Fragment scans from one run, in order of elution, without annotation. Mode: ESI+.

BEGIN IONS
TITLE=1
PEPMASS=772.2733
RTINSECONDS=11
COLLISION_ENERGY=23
83.9784 586
88.9784 970
123.1603 548
184.8716 539
202.0893 999
294.1184 555
365.1727 530
466.3937 608
531.2227 539
END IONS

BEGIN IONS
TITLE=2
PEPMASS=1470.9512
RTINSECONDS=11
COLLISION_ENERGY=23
228.9633 856
319.1549 799
514.9470 882
566.3315 903
683.9712 746
781.7708 912
1035.4285 999
END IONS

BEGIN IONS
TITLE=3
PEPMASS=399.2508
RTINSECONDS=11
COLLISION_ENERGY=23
51.9541 607
164.9470 698
195.2277 864
228.9708 999
END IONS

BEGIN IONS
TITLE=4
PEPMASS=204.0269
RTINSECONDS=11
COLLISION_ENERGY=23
46.9883 110
131.0092 161
204.0267 999
END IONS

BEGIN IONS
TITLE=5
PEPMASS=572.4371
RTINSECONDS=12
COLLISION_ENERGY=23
165.8644 538
182.1450 579
200.0307 547
202.0659 999
213.0401 592
END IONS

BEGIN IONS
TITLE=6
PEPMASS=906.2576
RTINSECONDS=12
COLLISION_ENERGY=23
138.8370 616
202.0893 999
429.0887 952
461.8496 499
END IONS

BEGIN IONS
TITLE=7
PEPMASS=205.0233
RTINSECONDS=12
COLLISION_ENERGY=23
88.9782 197
205.0233 999
END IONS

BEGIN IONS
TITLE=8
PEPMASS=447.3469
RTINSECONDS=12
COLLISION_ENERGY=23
84.0497 483
88.9780 486
142.0957 521
159.8444 465
202.0894 960
228.9686 524
429.1466 999
END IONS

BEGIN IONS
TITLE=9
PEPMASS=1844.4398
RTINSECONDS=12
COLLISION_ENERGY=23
154.6226 553
202.0892 999
228.9648 703
248.2786 563
285.6737 617
369.3172 535
519.4408 557
645.5789 539
942.7101 564
1576.1039 645
END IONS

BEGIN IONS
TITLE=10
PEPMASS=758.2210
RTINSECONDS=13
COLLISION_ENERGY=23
221.0850 176
239.0954 217
281.0509 327
299.0615 999
341.0188 134
355.0698 450
359.0286 333
415.0371 426
429.0883 699
503.1061 609
END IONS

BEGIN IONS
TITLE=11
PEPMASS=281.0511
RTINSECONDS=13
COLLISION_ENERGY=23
121.1097 370
202.0894 820
207.9993 359
281.0516 999
END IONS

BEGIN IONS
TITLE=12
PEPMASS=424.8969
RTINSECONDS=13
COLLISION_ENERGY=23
72.9527 857
82.9744 890
88.9783 806
122.1451 834
125.1262 999
314.1750 802
END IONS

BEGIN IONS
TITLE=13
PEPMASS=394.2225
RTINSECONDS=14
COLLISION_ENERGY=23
54.0293 934
62.0778 774
88.9879 856
149.0312 999
198.9889 823
299.0294 824
300.7222 816
381.8790 787
END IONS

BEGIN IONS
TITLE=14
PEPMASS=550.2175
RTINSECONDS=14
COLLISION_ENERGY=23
228.9699 999
333.9193 187
361.3238 220
378.9933 178
409.4362 172
527.1768 175
END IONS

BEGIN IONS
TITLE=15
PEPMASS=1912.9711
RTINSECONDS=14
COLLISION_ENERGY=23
202.0779 999
203.0819 205
252.3999 158
482.1823 191
596.8965 160
622.6452 169
769.1346 187
817.6125 186
883.9328 188
1856.4045 172
END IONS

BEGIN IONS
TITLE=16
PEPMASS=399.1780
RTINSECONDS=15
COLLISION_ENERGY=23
110.1024 19
111.0269 24
143.9970 27
172.1986 25
202.0773 125
203.9636 22
334.9452 23
399.1775 999
END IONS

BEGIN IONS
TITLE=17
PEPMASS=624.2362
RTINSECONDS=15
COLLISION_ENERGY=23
118.8991 180
124.9617 205
129.0474 172
163.0048 188
202.0776 999
228.9761 210
304.8858 186
388.8907 190
END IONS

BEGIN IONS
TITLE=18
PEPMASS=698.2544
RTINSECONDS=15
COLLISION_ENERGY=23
202.0776 999
203.0856 267
221.0822 201
228.9658 243
236.2933 210
239.0948 287
357.3610 251
469.7379 195
600.4009 251
END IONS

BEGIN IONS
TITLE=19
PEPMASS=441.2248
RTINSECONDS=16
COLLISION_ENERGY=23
72.9740 37
144.1725 33
174.8705 32
202.0778 224
203.0836 45
228.9708 71
306.1556 33
344.1654 34
441.2245 999
END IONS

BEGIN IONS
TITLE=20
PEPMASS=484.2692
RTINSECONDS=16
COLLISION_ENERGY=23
150.0986 226
202.0777 999
203.0838 234
228.9695 356
409.9850 221
484.2762 826
END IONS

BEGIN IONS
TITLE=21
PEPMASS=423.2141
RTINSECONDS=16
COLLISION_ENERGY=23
64.8848 61
71.1031 63
107.0638 53
202.0777 415
279.9072 72
300.9292 65
310.0102 68
423.2142 999
END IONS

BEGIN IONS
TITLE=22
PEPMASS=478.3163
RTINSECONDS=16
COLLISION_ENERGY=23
77.9044 700
122.1078 755
228.9630 999
380.4446 762
END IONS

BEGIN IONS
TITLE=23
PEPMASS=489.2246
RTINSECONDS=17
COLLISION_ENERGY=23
127.0714 55
201.0702 64
315.7032 62
483.7896 68
489.2249 999
END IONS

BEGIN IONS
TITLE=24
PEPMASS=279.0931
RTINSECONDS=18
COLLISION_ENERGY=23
71.0685 83
110.1164 84
216.9055 113
228.9596 100
279.0933 999
END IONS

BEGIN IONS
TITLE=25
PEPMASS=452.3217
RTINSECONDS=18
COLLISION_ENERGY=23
61.0560 639
88.9783 999
108.0515 586
116.9393 680
181.9102 579
294.1297 624
END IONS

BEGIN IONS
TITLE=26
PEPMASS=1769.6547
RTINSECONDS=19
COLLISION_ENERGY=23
160.3099 878
166.0378 896
186.3029 926
316.8395 838
350.7461 972
380.4091 892
479.4107 962
646.6910 830
949.4371 924
1384.3149 999
END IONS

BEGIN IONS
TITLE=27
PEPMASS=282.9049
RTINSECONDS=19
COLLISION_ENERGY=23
95.1060 904
118.8352 920
129.9664 984
173.0805 999
END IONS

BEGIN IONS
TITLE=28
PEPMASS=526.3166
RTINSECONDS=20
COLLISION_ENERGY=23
87.9087 853
109.9687 873
122.0031 816
228.9642 834
237.0834 876
255.1074 898
302.2574 942
380.3704 999
394.2406 943
498.7449 876
END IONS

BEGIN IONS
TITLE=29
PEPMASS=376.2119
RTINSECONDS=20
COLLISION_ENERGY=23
54.9414 802
75.0893 842
95.0165 874
166.8367 817
224.7593 999
240.1841 905
304.9049 856
END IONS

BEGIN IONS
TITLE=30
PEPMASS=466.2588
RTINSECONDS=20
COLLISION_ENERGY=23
112.8394 483
202.0894 999
218.8398 505
228.9693 766
263.0732 492
359.3610 479
458.4880 560
END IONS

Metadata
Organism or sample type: Homo sapiens
Acquired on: Thermo Orbitrap Exploris 240
Preparation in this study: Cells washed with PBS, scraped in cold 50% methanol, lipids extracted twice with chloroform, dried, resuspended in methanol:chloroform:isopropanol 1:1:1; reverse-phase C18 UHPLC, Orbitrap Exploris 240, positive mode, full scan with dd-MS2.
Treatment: HCMV infection (TB40/E-GFP)
Material: cultured fibroblast cells
Strain: HFF-hTERT fibroblasts
Time: 24 hours post infection
Title: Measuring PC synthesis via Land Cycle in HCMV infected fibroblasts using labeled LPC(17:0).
